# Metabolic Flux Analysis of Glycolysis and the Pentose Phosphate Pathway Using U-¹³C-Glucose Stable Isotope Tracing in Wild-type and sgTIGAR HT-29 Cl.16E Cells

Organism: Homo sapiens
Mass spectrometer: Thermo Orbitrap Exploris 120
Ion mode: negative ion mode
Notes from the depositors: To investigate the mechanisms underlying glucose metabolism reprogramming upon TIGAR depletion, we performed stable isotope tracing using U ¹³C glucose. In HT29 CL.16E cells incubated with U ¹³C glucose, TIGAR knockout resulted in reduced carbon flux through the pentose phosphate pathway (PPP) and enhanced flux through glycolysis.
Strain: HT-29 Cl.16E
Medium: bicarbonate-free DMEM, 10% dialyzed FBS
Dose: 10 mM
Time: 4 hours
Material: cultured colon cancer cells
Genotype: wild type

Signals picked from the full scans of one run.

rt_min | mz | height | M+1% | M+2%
3.51 | 873.341 | 1.8e5 | - | -
3.51 | 94.925 | 1.6e6 | - | -
3.51 | 142.973 | 4.0e5 | - | -
3.52 | 132.868 | 1.2e6 | - | -
3.52 | 82.954 | 1.1e6 | - | -
3.52 | 99.926 | 9.0e5 | - | -
3.52 | 78.959 | 4.1e5 | - | -
3.52 | 132.049 | 2.4e5 | - | -
3.52 | 82.030 | 2.2e5 | - | -
3.52 | 223.955 | 1.8e5 | - | -
3.52 | 88.040 | 5.5e5 | - | -
3.52 | 840.002 | 2.3e5 | - | -
3.52 | 696.664 | 1.8e5 | - | -
3.53 | 87.973 | 2.0e5 | - | -
3.53 | 836.674 | 1.9e5 | - | -
3.53 | 72.943 | 1.8e5 | - | -
3.54 | 132.868 | 1.3e6 | - | -
3.54 | 100.040 | 2.4e5 | - | -
3.54 | 154.947 | 1.8e5 | - | -
3.54 | 134.866 | 4.5e5 | - | -
3.54 | 117.019 | 3.5e5 | - | -
3.55 | 116.035 | 4.6e5 | - | -
3.56 | 220.093 | 8.7e5 | - | -
3.56 | 134.865 | 6.7e5 | - | -
3.56 | 88.040 | 5.1e5 | - | -
3.56 | 146.046 | 1.4e6 | - | -
3.56 | 136.863 | 3.7e5 | - | -
3.56 | 182.862 | 1.8e5 | - | -
3.56 | 148.053 | 1.3e6 | - | -
3.56 | 129.039 | 1.2e6 | - | -
3.56 | 198.954 | 1.0e6 | - | -
3.56 | 80.965 | 6.4e5 | - | -
3.56 | 133.014 | 3.0e5 | - | -
3.57 | 132.868 | 1.2e6 | - | -
3.57 | 70.946 | 2.8e5 | - | -
3.57 | 197.958 | 2.7e5 | - | -
3.57 | 108.902 | 1.7e5 | - | -
3.57 | 96.970 | 7.9e5 | - | -
3.57 | 142.973 | 3.0e5 | - | -
3.57 | 102.020 | 2.6e5 | - | -
3.57 | 318.980 | 2.2e5 | - | -
3.58 | 220.050 | 1.1e6 | - | -
3.58 | 78.959 | 6.4e5 | - | -
3.58 | 142.051 | 3.4e5 | - | -
3.58 | 167.834 | 1.5e6 | - | -
3.58 | 276.932 | 9.5e5 | - | -
3.58 | 216.965 | 2.3e5 | - | -
3.58 | 145.062 | 2.2e5 | - | -
3.59 | 98.025 | 7.1e5 | - | -
3.59 | 84.045 | 4.6e5 | - | -
3.59 | 258.921 | 4.0e5 | - | -
3.59 | 100.031 | 3.1e5 | - | -
3.59 | 72.046 | 2.7e5 | - | -
3.59 | 176.859 | 2.2e5 | - | -
3.59 | 277.931 | 2.0e5 | - | -
3.59 | 104.035 | 8.3e5 | - | -
3.59 | 158.939 | 5.5e5 | - | -
3.59 | 141.017 | 4.3e5 | - | -
3.59 | 151.063 | 3.7e5 | - | -
3.59 | 481.977 | 2.8e5 | - | -
3.59 | 312.908 | 2.7e5 | 28 | 62
3.59 | 275.935 | 2.4e5 | - | -
3.59 | 120.049 | 2.3e5 | - | -
3.60 | 283.030 | 9.3e5 | - | -
3.60 | 324.030 | 8.6e5 | - | -
3.60 | 96.922 | 7.9e5 | - | -
3.60 | 86.052 | 3.3e5 | - | -
3.60 | 227.022 | 2.4e5 | - | -
3.60 | 158.847 | 1.7e5 | - | -
3.60 | 96.970 | 8.8e5 | - | -
3.60 | 319.007 | 8.0e5 | 12 | 44
3.60 | 288.054 | 7.8e5 | - | -
3.60 | 78.959 | 6.6e5 | - | -
3.60 | 339.056 | 3.9e5 | - | -
3.60 | 126.031 | 3.1e5 | - | -
3.60 | 179.860 | 2.8e5 | - | -
3.60 | 265.019 | 2.5e5 | - | -
3.60 | 357.067 | 2.3e5 | - | -
3.60 | 282.033 | 2.3e5 | - | -
3.60 | 179.857 | 2.1e5 | - | -
3.60 | 152.937 | 2.1e5 | - | -
3.60 | 318.010 | 2.1e5 | - | -
3.60 | 290.050 | 2.1e5 | - | -
3.60 | 115.004 | 1.9e5 | - | -
3.61 | 132.886 | 1.6e6 | 12 | 15
3.61 | 114.056 | 1.4e6 | 11 | -
3.61 | 447.162 | 6.5e5 | 8 | -
3.61 | 271.039 | 5.7e5 | - | -
3.61 | 483.119 | 4.5e5 | - | -
3.61 | 298.100 | 4.1e5 | - | -
3.61 | 177.860 | 4.1e5 | - | -
3.61 | 191.020 | 3.9e5 | - | -
3.61 | 441.142 | 2.4e5 | - | -
3.61 | 482.123 | 2.1e5 | - | -
3.61 | 295.090 | 2.1e5 | - | -
3.61 | 135.895 | 1.5e6 | 10 | -
3.61 | 116.072 | 7.3e5 | - | -
3.61 | 174.861 | 4.3e5 | - | -
3.61 | 201.071 | 3.1e5 | - | -
3.61 | 477.099 | 2.5e5 | - | -
3.61 | 130.051 | 2.4e5 | - | -
3.61 | 148.864 | 1.9e5 | - | -
3.61 | 275.054 | 1.8e5 | - | -
3.61 | 233.800 | 1.7e5 | - | -
3.61 | 166.837 | 1.6e6 | - | -
3.61 | 84.951 | 9.6e5 | - | -
3.61 | 199.805 | 9.1e5 | - | -
3.61 | 210.842 | 8.4e5 | - | -
3.61 | 159.905 | 7.9e5 | - | -
3.61 | 201.025 | 7.8e5 | - | -
3.61 | 367.027 | 7.7e5 | 11 | -
3.61 | 132.900 | 7.5e5 | - | -
3.61 | 153.869 | 7.3e5 | - | -
3.61 | 112.923 | 6.9e5 | - | -
3.61 | 152.884 | 6.3e5 | - | -
3.61 | 212.839 | 4.6e5 | - | -
3.61 | 178.859 | 4.6e5 | - | -
3.61 | 219.845 | 4.3e5 | - | -
3.61 | 255.822 | 3.0e5 | - | -
3.61 | 154.881 | 3.0e5 | - | -
3.61 | 170.829 | 2.6e5 | - | -
3.61 | 195.906 | 2.5e5 | - | -
3.61 | 193.026 | 2.0e5 | - | -
3.61 | 176.859 | 2.0e5 | - | -
3.61 | 229.093 | 1.9e5 | - | -
3.61 | 366.031 | 1.9e5 | - | -
3.61 | 282.778 | 1.7e5 | - | -
3.62 | 202.079 | 1.4e6 | - | -
3.62 | 168.832 | 1.2e6 | - | -
3.62 | 266.804 | 1.2e6 | - | -
3.62 | 180.860 | 7.5e5 | - | -
3.62 | 253.093 | 6.4e5 | - | -
3.62 | 283.081 | 6.4e5 | - | -
3.62 | 150.887 | 6.1e5 | - | -
3.62 | 232.925 | 5.5e5 | - | -
3.62 | 272.795 | 4.8e5 | - | -
3.62 | 326.760 | 4.3e5 | - | -
3.62 | 328.757 | 2.8e5 | - | -
3.62 | 208.935 | 2.8e5 | - | -
3.62 | 284.775 | 2.7e5 | - | -
3.62 | 812.394 | 2.7e5 | - | -
3.62 | 73.030 | 2.4e5 | - | -
3.62 | 458.651 | 2.2e5 | - | -
3.62 | 286.772 | 2.1e5 | - | -
3.62 | 272.883 | 2.0e5 | - | -
3.62 | 111.020 | 1.9e5 | - | -
3.62 | 462.645 | 1.9e5 | - | -
3.62 | 270.798 | 1.5e6 | - | -
3.62 | 114.056 | 1.3e6 | - | -
3.62 | 164.838 | 8.3e5 | - | -
3.62 | 164.072 | 7.9e5 | 11 | -
3.62 | 208.845 | 6.4e5 | - | -
3.62 | 247.104 | 4.3e5 | - | -
3.62 | 200.806 | 4.0e5 | - | -
3.62 | 444.674 | 3.8e5 | - | -
3.62 | 169.831 | 3.2e5 | - | -
3.62 | 504.630 | 3.1e5 | - | -
3.62 | 518.606 | 3.1e5 | - | -
3.62 | 348.933 | 3.0e5 | - | -
3.62 | 810.397 | 3.0e5 | - | -
3.62 | 211.073 | 2.7e5 | - | -
3.62 | 345.933 | 2.6e5 | - | -
3.62 | 198.809 | 2.6e5 | - | -
3.62 | 114.920 | 2.6e5 | - | -
3.62 | 285.078 | 2.5e5 | - | -
3.62 | 236.799 | 2.4e5 | - | -
3.62 | 460.648 | 2.2e5 | - | -
3.62 | 346.932 | 2.2e5 | - | -
3.62 | 342.083 | 2.2e5 | - | -
3.62 | 230.801 | 2.0e5 | - | -
3.62 | 344.932 | 1.9e5 | - | -
3.62 | 342.934 | 1.9e5 | - | -
3.62 | 580.559 | 1.9e5 | - | -
3.62 | 506.627 | 1.8e5 | - | -
3.62 | 231.803 | 1.8e5 | - | -
3.62 | 808.400 | 1.7e5 | - | -
3.63 | 203.067 | 9.3e5 | - | -
3.63 | 159.041 | 8.9e5 | - | -
3.63 | 170.833 | 6.3e5 | - | -
3.63 | 502.633 | 3.8e5 | - | -
3.63 | 560.591 | 3.4e5 | - | -
3.63 | 500.636 | 3.2e5 | - | -
3.63 | 520.603 | 3.1e5 | - | -
3.63 | 576.565 | 3.1e5 | - | -
3.63 | 442.677 | 3.1e5 | - | -
3.63 | 558.594 | 2.7e5 | - | -
3.63 | 234.802 | 2.3e5 | - | -
3.63 | 516.609 | 2.2e5 | - | -
3.63 | 154.869 | 2.0e5 | - | -
3.63 | 253.217 | 1.9e5 | - | -
3.63 | 618.550 | 1.9e5 | - | -
3.63 | 636.521 | 1.8e5 | - | -
3.63 | 814.391 | 1.7e5 | - | -
3.63 | 118.993 | 1.7e5 | - | -
3.63 | 153.869 | 1.4e6 | - | -
3.63 | 130.087 | 1.0e6 | - | -
3.63 | 104.035 | 9.6e5 | - | -
3.63 | 283.264 | 4.8e5 | 26 | -
3.63 | 168.989 | 4.1e5 | - | -
3.63 | 172.830 | 3.3e5 | - | -
3.63 | 562.588 | 3.3e5 | - | -
3.63 | 98.949 | 3.2e5 | - | -
3.63 | 114.921 | 3.2e5 | - | -
3.63 | 75.009 | 3.0e5 | - | -
3.63 | 186.925 | 2.5e5 | - | -
3.63 | 174.840 | 2.2e5 | - | -
3.63 | 794.422 | 2.1e5 | - | -
3.63 | 126.905 | 1.9e5 | - | -
3.63 | 331.097 | 1.8e5 | - | -
3.64 | 201.802 | 4.0e5 | - | -
3.64 | 85.004 | 3.9e5 | - | -
3.64 | 578.562 | 2.6e5 | - | -
3.64 | 574.568 | 2.2e5 | - | -
3.64 | 564.585 | 2.1e5 | - | -
3.64 | 138.890 | 2.0e5 | - | -
3.64 | 157.863 | 1.9e5 | - | -
3.64 | 446.671 | 1.8e5 | - | -
3.64 | 199.805 | 1.6e6 | - | -
3.64 | 114.056 | 1.3e6 | - | -
3.64 | 155.866 | 9.2e5 | - | -
3.64 | 164.072 | 6.6e5 | 13 | -
3.64 | 281.249 | 3.6e5 | - | -
3.65 | 255.233 | 8.8e5 | - | -
3.65 | 146.966 | 6.4e5 | - | -
3.65 | 146.863 | 3.9e5 | - | -
3.65 | 168.836 | 3.7e5 | - | -
3.65 | 134.047 | 3.6e5 | - | -
3.65 | 177.903 | 3.0e5 | - | -
3.65 | 295.820 | 2.3e5 | - | -
3.65 | 167.834 | 1.2e6 | - | -
3.65 | 189.861 | 3.0e5 | - | -
3.65 | 294.007 | 1.9e5 | - | -
3.65 | 119.947 | 1.3e6 | - | -
3.65 | 144.866 | 4.6e5 | - | -
3.65 | 278.981 | 1.9e5 | - | -
3.66 | 116.929 | 8.9e5 | - | -
3.66 | 285.002 | 6.0e5 | - | -
3.66 | 121.944 | 4.6e5 | - | -
3.66 | 190.859 | 3.9e5 | - | -
3.66 | 192.856 | 2.4e5 | - | -
3.66 | 255.822 | 5.5e5 | - | -
3.66 | 257.819 | 5.3e5 | - | -
3.66 | 219.845 | 5.2e5 | - | -
3.66 | 221.842 | 3.4e5 | - | -
3.67 | 130.087 | 7.9e5 | - | -
3.67 | 256.236 | 1.7e5 | - | -
3.68 | 116.972 | 4.2e5 | - | -
3.68 | 118.041 | 5.7e5 | - | -
3.68 | 123.048 | 4.1e5 | - | -
3.68 | 88.040 | 2.9e5 | - | -
3.69 | 105.038 | 4.7e5 | - | -
3.69 | 179.056 | 4.7e5 | - | -
3.69 | 146.966 | 1.7e6 | - | -
3.69 | 119.947 | 1.6e6 | - | -
3.69 | 116.972 | 5.8e5 | - | -
3.69 | 167.066 | 3.8e5 | - | -
3.70 | 88.040 | 3.1e5 | 12 | -
3.70 | 116.063 | 2.9e5 | - | -
3.70 | 245.043 | 2.2e5 | - | -
3.70 | 201.026 | 1.3e6 | - | -
3.70 | 114.056 | 1.0e6 | - | -
3.70 | 121.944 | 5.1e5 | - | -
3.70 | 84.951 | 3.2e5 | - | -
3.70 | 436.072 | 2.3e5 | - | -
3.71 | 113.024 | 4.6e5 | - | -
3.71 | 118.970 | 3.1e5 | - | -
3.71 | 387.026 | 1.9e5 | - | -
3.71 | 167.066 | 8.5e5 | - | -
3.71 | 164.072 | 4.4e5 | - | -
3.71 | 149.055 | 4.0e5 | - | -
3.71 | 280.979 | 2.3e5 | - | -
3.72 | 116.973 | 9.4e5 | - | -
3.72 | 74.025 | 5.3e5 | - | -
3.72 | 305.023 | 3.4e5 | - | -
3.72 | 209.155 | 2.8e5 | - | -
3.72 | 179.056 | 1.4e6 | 8 | -
3.72 | 220.050 | 1.1e6 | - | -
3.72 | 372.122 | 8.4e5 | - | -
3.72 | 82.954 | 8.1e5 | - | -
3.72 | 217.003 | 7.0e5 | - | -
3.72 | 116.072 | 6.4e5 | - | -
3.72 | 119.035 | 5.1e5 | - | -
3.72 | 203.023 | 2.4e5 | - | -
3.72 | 248.072 | 2.1e5 | - | -
3.73 | 123.048 | 1.6e6 | - | -
3.73 | 130.087 | 8.4e5 | - | -
3.73 | 377.146 | 6.9e5 | - | -
3.73 | 100.031 | 3.3e5 | - | -
3.73 | 154.062 | 3.3e5 | - | -
3.73 | 143.991 | 3.3e5 | - | -
3.73 | 161.046 | 3.2e5 | - | -
3.73 | 184.073 | 2.2e5 | - | -
3.73 | 371.126 | 2.2e5 | - | -
3.73 | 296.953 | 1.8e5 | - | -
3.73 | 403.000 | 1.7e5 | - | -
3.73 | 366.109 | 6.1e5 | - | -
3.73 | 202.026 | 2.3e5 | - | -
3.73 | 72.993 | 1.9e5 | - | -
3.74 | 395.105 | 1.6e6 | - | -
3.74 | 89.043 | 1.5e6 | - | -
3.74 | 118.051 | 1.2e6 | 5 | 5
3.74 | 389.085 | 1.1e6 | - | -
3.74 | 167.066 | 1.0e6 | - | -
3.74 | 74.025 | 6.9e5 | - | -
3.74 | 413.116 | 6.8e5 | - | -
3.74 | 75.009 | 5.2e5 | - | -
3.74 | 85.004 | 4.9e5 | - | -
3.74 | 407.096 | 3.3e5 | - | -
3.74 | 105.038 | 1.7e6 | - | -
3.74 | 317.118 | 1.4e6 | - | -
3.74 | 112.986 | 6.6e5 | - | -
3.74 | 149.055 | 5.8e5 | - | -
3.74 | 223.028 | 4.3e5 | - | -
3.74 | 313.104 | 4.0e5 | - | -
3.74 | 311.098 | 4.0e5 | - | -
3.74 | 286.104 | 3.9e5 | - | -
3.74 | 316.121 | 3.6e5 | - | -
3.74 | 275.108 | 2.8e5 | - | -
3.74 | 211.073 | 2.4e5 | - | -
3.74 | 87.009 | 2.2e5 | - | -
3.74 | 83.025 | 2.1e5 | - | -
3.74 | 333.078 | 2.1e5 | - | -
3.74 | 71.014 | 8.4e5 | - | -
3.74 | 113.024 | 7.5e5 | - | -
3.74 | 101.024 | 5.0e5 | - | -
3.74 | 269.079 | 4.7e5 | - | -
3.74 | 90.019 | 4.6e5 | - | -
3.74 | 136.052 | 3.6e5 | - | -
3.74 | 76.040 | 3.3e5 | - | -
3.74 | 87.027 | 2.9e5 | - | -
3.74 | 183.061 | 2.4e5 | - | -
3.74 | 119.017 | 2.0e5 | - | -
3.75 | 85.029 | 4.0e5 | - | -
3.75 | 114.056 | 8.2e5 | - | -
3.75 | 223.020 | 3.0e5 | - | -
3.75 | 221.031 | 1.7e5 | - | -
3.76 | 418.974 | 3.9e5 | - | -
3.76 | 152.996 | 1.4e6 | - | -
3.76 | 320.997 | 4.1e5 | - | -
3.76 | 516.951 | 2.4e5 | - | -
3.76 | 770.812 | 1.7e5 | - | -
3.77 | 238.994 | 1.8e6 | - | -
3.78 | 152.996 | 1.8e6 | - | -
3.78 | 71.875 | 3.3e5 | - | -
3.78 | 250.973 | 2.4e5 | - | -
3.78 | 312.927 | 1.7e5 | - | -
3.79 | 132.946 | 1.9e6 | - | -
3.79 | 89.024 | 1.7e6 | - | -
3.79 | 338.969 | 6.1e5 | 8 | -
3.79 | 396.979 | 2.8e5 | - | -
3.79 | 139.975 | 2.3e5 | - | -
3.79 | 827.859 | 2.4e5 | - | -
3.80 | 788.784 | 3.2e5 | - | -
3.80 | 606.863 | 3.1e5 | - | -
3.80 | 1014.738 | 1.8e5 | - | -
3.80 | 436.906 | 2.7e5 | - | -
3.80 | 534.883 | 2.4e5 | - | -
3.80 | 239.997 | 2.4e5 | - | -
3.80 | 355.919 | 2.2e5 | - | -
3.81 | 828.854 | 5.4e5 | - | -
3.81 | 631.905 | 3.5e5 | - | -
3.81 | 916.762 | 2.9e5 | - | -
3.81 | 356.947 | 2.8e5 | - | -
3.81 | 139.976 | 2.7e5 | - | -
3.81 | 312.932 | 2.2e5 | - | -
3.81 | 528.850 | 1.8e5 | - | -
3.81 | 1016.736 | 1.7e5 | - | -
3.81 | 330.898 | 8.4e5 | - | -
3.81 | 436.946 | 7.5e5 | - | -
3.81 | 428.875 | 7.3e5 | 14 | 22
3.81 | 720.808 | 5.6e5 | - | -
3.81 | 526.852 | 4.8e5 | - | -
3.81 | 337.974 | 4.2e5 | 21 | -
3.82 | 255.971 | 1.5e6 | - | -
3.82 | 846.826 | 1.2e6 | - | -
3.82 | 624.829 | 7.0e5 | - | -
3.82 | 820.783 | 5.1e5 | - | -
3.82 | 1039.786 | 3.5e5 | - | -
3.82 | 120.032 | 2.7e5 | - | -
3.82 | 730.837 | 2.6e5 | - | -
3.82 | 240.992 | 2.4e5 | - | -
3.82 | 310.934 | 8.5e5 | - | -
3.82 | 524.854 | 8.1e5 | - | -
3.82 | 490.857 | 3.9e5 | - | -
3.82 | 455.922 | 1.8e5 | - | -
3.83 | 532.925 | 1.9e6 | 18 | 30
3.83 | 784.788 | 1.9e6 | 23 | 60
3.83 | 882.765 | 1.7e6 | 23 | 60
3.83 | 328.900 | 1.6e6 | - | -
3.83 | 650.872 | 1.6e6 | 15 | -
3.83 | 588.834 | 1.3e6 | 19 | 44
3.83 | 426.877 | 1.2e6 | 11 | -
3.83 | 552.894 | 1.1e6 | - | -
3.83 | 71.875 | 1.0e6 | - | -
3.83 | 1040.782 | 9.1e5 | - | -
3.83 | 82.762 | 6.4e5 | - | -
3.83 | 722.806 | 4.9e5 | - | -
3.83 | 230.923 | 4.9e5 | - | -
3.83 | 142.975 | 4.8e5 | - | -
3.83 | 72.098 | 4.7e5 | - | -
